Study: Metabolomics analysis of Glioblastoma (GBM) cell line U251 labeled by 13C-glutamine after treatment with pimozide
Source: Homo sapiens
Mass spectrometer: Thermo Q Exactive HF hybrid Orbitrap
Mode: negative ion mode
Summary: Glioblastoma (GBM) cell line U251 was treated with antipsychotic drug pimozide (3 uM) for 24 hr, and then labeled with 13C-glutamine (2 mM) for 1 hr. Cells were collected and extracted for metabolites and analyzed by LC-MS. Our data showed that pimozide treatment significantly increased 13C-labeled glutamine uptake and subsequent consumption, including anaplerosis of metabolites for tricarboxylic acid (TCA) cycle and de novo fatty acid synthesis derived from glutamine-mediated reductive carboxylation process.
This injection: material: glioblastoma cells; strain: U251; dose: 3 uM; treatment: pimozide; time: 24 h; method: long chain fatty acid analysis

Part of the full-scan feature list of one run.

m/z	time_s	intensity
224.998	912	6.8e4
443.195	912	6.1e4
561.380	912	5.9e4
519.026	912	5.6e4
419.034	912	6.6e4
300.992	912	6.3e4
207.007	912	5.9e4
480.354	913	9.9e4
455.014	913	6.9e4
307.265	913	6.3e4
700.459	913	6.2e4
287.014	913	5.8e4
337.276	913	5.6e4
453.335	913	3.8e5
265.011	913	5.8e4
245.003	913	6.3e4
666.060	913	6.4e4
460.365	913	3.6e5
613.397	913	9.1e4
369.038	914	5.7e4
261.223	915	2.3e5
732.439	915	6.8e4
722.371	915	5.8e4
639.559	915	3.8e5
393.278	916	3.6e5
400.307	916	3.7e5
613.543	916	5.9e4
705.521	917	2.6e5
499.364	917	1.2e5
689.575	917	1.7e5
399.252	917	3.1e5
377.269	917	1.5e5
663.538	917	6.3e4
413.268	918	2.1e5
400.257	918	7.8e4
443.296	918	6.0e4
450.323	918	7.8e4
481.255	918	5.8e4
739.407	918	6.7e4
428.317	918	6.5e4
293.249	918	1.6e5
315.255	920	9.1e4
499.364	921	1.8e5
613.398	921	1.1e5
676.459	922	9.5e4
543.259	922	7.7e4
283.255	922	7.2e4
493.308	923	2.5e5
299.260	923	1.5e5
363.253	923	1.0e5
462.353	923	8.3e4
475.365	923	1.7e5
610.447	924	3.4e5
461.349	924	2.7e5
381.175	924	1.0e5
451.320	924	8.2e4
478.341	924	6.2e4
333.271	924	1.8e5
624.463	924	1.6e5
196.026	924	1.5e5
431.191	924	1.4e5
399.253	924	9.2e4
276.992	924	1.7e5
429.323	924	1.2e5
337.237	924	1.1e5
413.268	924	6.2e4
351.253	924	5.7e4
571.292	925	9.8e4
443.341	925	1.0e5
262.976	925	8.5e4
442.341	925	8.1e4
358.995	925	1.0e5
344.979	925	7.1e4
234.975	925	5.9e4
380.318	925	5.6e4
441.338	926	2.0e5
678.398	926	6.1e4
283.265	926	3.2e5
499.364	926	3.2e5
327.290	926	6.3e4
284.268	927	6.4e4
392.272	928	6.7e4
755.233	928	5.9e4
753.230	929	3.6e5
671.269	929	2.6e5
391.268	929	2.4e5
520.377	929	1.5e5
725.325	929	8.3e4
353.307	929	6.6e4
337.236	930	1.8e5
754.233	930	1.7e5
315.254	930	2.3e5
351.252	930	1.2e5
608.430	930	8.6e4
455.375	931	6.0e4
483.300	932	2.3e5
484.303	933	6.1e4
405.265	934	2.0e5
365.237	934	8.7e4
353.270	934	1.7e5
389.268	934	6.7e4
375.252	934	9.9e4
636.463	935	1.1e5
497.326	935	7.0e4
443.338	936	1.5e5
396.219	936	5.6e4
785.509	937	7.2e4
799.525	937	6.4e4
690.474	937	2.6e5
425.364	937	6.0e4
353.270	939	1.5e5
375.252	939	1.2e5
389.268	939	7.7e4
415.322	940	1.3e5
527.326	941	1.1e5
355.286	941	1.4e5
325.275	944	1.6e5
525.380	945	5.5e4
353.307	945	1.5e5
397.333	945	8.4e4
571.353	946	6.2e4
664.458	946	5.8e4
427.235	947	1.8e5
441.251	947	9.3e4
697.435	950	8.7e4
341.270	950	7.0e4
425.268	950	6.7e4
375.252	950	6.0e4
403.263	951	5.6e4
541.270	952	9.8e4
479.375	952	1.1e5
787.535	953	8.0e4
719.537	953	2.1e5
555.287	953	5.8e4
777.581	953	1.1e5
763.565	953	2.5e5
764.570	954	1.1e5
778.585	954	6.0e4
395.354	954	7.5e4
491.292	954	9.6e4
375.267	958	8.7e4
792.543	958	1.6e5
403.344	959	2.5e5
389.328	960	1.6e5
763.567	960	7.2e4
297.280	960	2.6e5
717.522	960	1.5e5
334.284	960	1.4e5
355.286	960	1.1e5
731.540	960	6.2e4
345.281	961	1.1e5
481.333	963	5.7e4
477.359	964	9.1e4
463.344	964	1.3e5
310.276	966	1.2e5
766.527	967	1.6e5
780.544	967	7.3e4
383.297	967	5.7e4
227.166	967	5.5e4
401.268	968	3.8e5
379.285	968	3.5e5
483.271	968	7.9e4
667.569	968	1.3e5
337.293	968	9.3e4
415.284	968	2.4e5
735.533	968	1.1e5
433.207	969	1.2e5
639.535	969	9.6e4
617.554	969	2.9e5
369.259	969	5.8e4
627.586	970	6.9e4
368.243	970	1.0e5
626.583	970	2.8e5
504.407	970	8.3e4
353.005	970	5.6e4
441.232	970	9.9e4
375.167	970	6.5e4
323.186	970	5.7e4
467.229	970	2.3e5
359.172	970	8.0e4
384.313	970	7.4e4
389.183	971	7.0e4
243.088	971	6.7e4
299.114	971	6.0e4
466.232	971	7.1e4
259.082	971	5.8e4
447.271	971	1.9e5
570.546	971	1.2e5
371.172	971	6.0e4
671.522	971	1.9e5
353.197	971	1.1e5
265.148	971	8.2e4
387.202	971	7.0e4
289.129	971	6.7e4
186.114	971	2.8e5
381.196	971	2.7e5
409.263	971	1.9e5
267.009	971	1.2e5
403.166	971	9.1e4
317.006	971	8.9e4
287.278	971	8.4e4
331.140	971	8.0e4
255.088	971	7.6e4
348.253	971	7.6e4
401.181	971	6.4e4
650.460	971	3.3e5
657.506	971	1.4e5
273.098	971	1.2e5
641.574	971	1.0e5
235.003	971	1.0e5
273.134	971	1.0e5
315.145	971	9.0e4
343.140	971	6.5e4
245.103	971	1.5e5
325.185	971	1.4e5
345.155	971	1.0e5
287.113	971	8.3e4
185.007	971	7.9e4
403.197	971	7.2e4
434.296	971	7.0e4
419.193	971	6.4e4
433.255	972	2.5e5
293.176	972	1.3e5
343.287	972	1.3e5
231.088	972	9.3e4
311.168	972	9.1e4
299.015	972	8.0e4
402.164	972	2.0e5
459.226	972	9.5e4
349.013	972	7.9e4
367.274	972	7.3e4
386.192	972	6.9e4
430.333	972	6.7e4
515.257	972	5.9e4
419.238	972	1.0e5
683.479	972	8.8e4
202.997	972	8.0e4
217.012	972	7.4e4
271.119	972	7.3e4
666.458	972	6.9e4
321.281	972	2.9e5
339.181	972	8.0e4
434.259	972	7.3e4
249.019	972	7.2e4
309.171	972	7.0e4
331.022	972	6.9e4
373.188	972	6.1e4
439.379	972	7.7e4
252.993	972	7.4e4
349.274	972	1.2e5
427.197	972	8.2e4
404.163	972	8.2e4
212.657	972	7.8e4
353.005	973	5.6e4
391.253	973	1.8e5
445.210	973	7.7e4
333.155	973	6.1e4
375.167	973	6.1e4
731.537	973	7.5e4
303.008	973	7.3e4
281.005	973	6.1e4
243.124	973	5.6e4
321.018	973	7.1e4
655.444	974	1.8e5
788.545	974	1.0e5
287.014	974	6.0e4
360.291	974	6.0e4
211.001	974	6.6e4
369.302	974	2.0e5
451.380	974	9.6e4
656.447	974	7.6e4
789.550	974	5.7e4
452.412	975	1.6e5
786.533	976	1.1e5
719.537	976	8.0e4
502.308	976	8.0e4
253.083	976	5.6e4
666.473	976	1.6e5
438.396	976	1.3e5
680.490	976	7.0e4
564.405	980	5.6e4
694.470	981	1.7e5
708.485	981	7.6e4
411.349	982	7.4e4
652.458	982	1.5e5
766.528	983	7.3e4
666.473	983	7.0e4
754.527	983	7.0e4
262.977	985	5.6e4
761.550	986	3.3e5
359.296	986	2.5e5
775.565	986	1.5e5
791.466	987	6.9e4
231.088	988	8.2e4
377.268	988	2.2e5
716.538	988	1.6e5
271.119	988	5.8e4
215.093	988	1.8e5
391.283	988	1.7e5
619.569	988	1.3e5
255.088	988	7.5e4
213.077	988	7.0e4
287.114	988	6.9e4
375.289	988	6.9e4
229.108	988	6.8e4
659.514	988	5.6e4
646.616	988	6.5e4
299.114	988	5.7e4
443.354	988	3.5e5
372.304	988	2.1e5
245.103	988	1.2e5
257.103	988	1.0e5
273.098	988	7.3e4
352.286	988	7.0e4
374.301	988	6.6e4
289.130	988	6.6e4
315.145	988	5.9e4
273.135	988	1.1e5
481.331	988	8.1e4
505.390	988	7.4e4
243.088	988	6.4e4
211.098	989	6.1e4
396.349	989	2.9e5
293.176	989	1.6e5
369.302	989	8.8e4
227.093	989	6.1e4
382.333	989	2.8e5
283.119	989	5.6e4
259.119	989	1.0e5
397.353	989	7.2e4
239.093	989	6.3e4
714.519	989	5.6e4
196.026	989	3.1e5
383.190	990	7.4e4
381.338	990	5.6e4
792.543	990	1.0e5
751.447	990	8.7e4
787.527	990	1.4e5
692.492	990	1.0e5
678.475	991	2.2e5
223.030	993	1.9e5
313.079	993	3.7e5
581.142	993	2.5e5
240.060	993	1.5e5
241.057	993	8.2e4
691.443	993	5.9e4
347.296	996	6.4e4
452.412	997	1.6e5
527.396	997	9.7e4
349.243	998	2.6e5
262.977	1000	5.8e4
739.446	1000	2.8e5
297.280	1001	2.6e5
720.484	1001	2.5e5
734.499	1001	1.1e5
466.428	1001	1.1e5
339.270	1002	1.5e5
744.484	1002	1.1e5
758.500	1002	7.4e4
481.333	1003	1.7e5
327.291	1003	9.5e4
794.559	1003	3.1e5
795.562	1004	1.4e5
735.575	1005	1.7e5
742.554	1006	1.6e5
341.270	1007	6.6e4
383.317	1008	3.4e5
381.302	1008	5.9e4
453.395	1008	1.2e5
355.286	1008	6.3e4
680.490	1009	6.0e4
457.354	1011	5.7e4
379.276	1012	8.7e4
444.316	1013	6.2e4
794.559	1015	2.2e5
311.296	1016	1.2e5
383.318	1016	8.0e4
750.514	1018	5.6e4
747.501	1018	1.1e5
748.507	1018	1.0e5
746.496	1019	2.4e5
369.302	1019	2.0e5
466.427	1019	3.2e5
724.517	1020	1.1e5
792.543	1022	5.7e4
459.327	1022	1.3e5
720.483	1022	9.9e4
323.296	1023	1.9e5
782.541	1025	5.6e4
423.385	1026	3.7e5
623.538	1028	5.7e4
759.571	1028	1.9e5
609.523	1028	1.2e5
397.333	1029	6.4e4
454.391	1030	6.7e4
748.507	1030	6.6e4
794.559	1030	1.9e5
758.553	1031	1.4e5
772.570	1031	1.0e5
770.500	1032	9.2e4
